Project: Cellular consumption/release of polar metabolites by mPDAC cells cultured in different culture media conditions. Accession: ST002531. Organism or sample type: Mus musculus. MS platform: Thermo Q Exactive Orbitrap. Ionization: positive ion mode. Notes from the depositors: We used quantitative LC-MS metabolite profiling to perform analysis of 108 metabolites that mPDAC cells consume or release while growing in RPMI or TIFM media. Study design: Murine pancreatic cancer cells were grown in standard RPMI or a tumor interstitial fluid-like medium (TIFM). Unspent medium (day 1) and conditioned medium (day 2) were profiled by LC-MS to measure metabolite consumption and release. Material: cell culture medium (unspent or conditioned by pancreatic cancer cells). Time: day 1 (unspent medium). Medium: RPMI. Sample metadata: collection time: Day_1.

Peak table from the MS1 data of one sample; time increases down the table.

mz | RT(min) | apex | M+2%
212.140 | 7.99 | 5.4e5 | -
182.112 | 7.99 | 4.5e5 | -
424.127 | 7.99 | 4.4e5 | -
638.310 | 7.99 | 3.8e5 | -
127.087 | 7.99 | 3.2e5 | -
294.447 | 7.99 | 2.5e5 | -
424.001 | 7.99 | 2.5e5 | -
159.635 | 7.99 | 2.4e5 | -
184.731 | 7.99 | 2.1e5 | -
245.196 | 7.99 | 2.0e5 | -
360.173 | 7.99 | 1.9e5 | -
384.585 | 7.99 | 1.9e5 | -
144.157 | 7.99 | 1.9e5 | -
312.402 | 7.99 | 1.8e5 | -
506.435 | 7.99 | 1.7e5 | -
250.891 | 7.99 | 1.6e5 | -
102.889 | 7.99 | 1.6e5 | -
224.330 | 7.99 | 1.5e5 | -
167.078 | 7.99 | 1.5e5 | -
74.248 | 7.99 | 1.5e5 | -
125.920 | 7.99 | 1.4e5 | -
88.810 | 7.99 | 1.3e5 | -
73.075 | 7.99 | 1.3e5 | -
73.611 | 7.99 | 1.2e5 | -
206.294 | 7.99 | 1.2e5 | -
71.804 | 7.99 | 1.1e5 | -
90.042 | 7.99 | 1.1e5 | -
71.510 | 7.99 | 9.9e4 | -
215.100 | 8.01 | 3.4e5 | -
662.507 | 8.01 | 3.2e5 | -
160.035 | 8.01 | 3.0e5 | -
668.877 | 8.01 | 2.5e5 | -
85.261 | 8.01 | 2.3e5 | -
109.809 | 8.01 | 2.0e5 | -
221.039 | 8.01 | 2.0e5 | -
92.482 | 8.01 | 2.0e5 | -
464.100 | 8.01 | 1.9e5 | -
149.337 | 8.01 | 1.9e5 | -
152.945 | 8.01 | 1.8e5 | -
256.781 | 8.01 | 1.8e5 | -
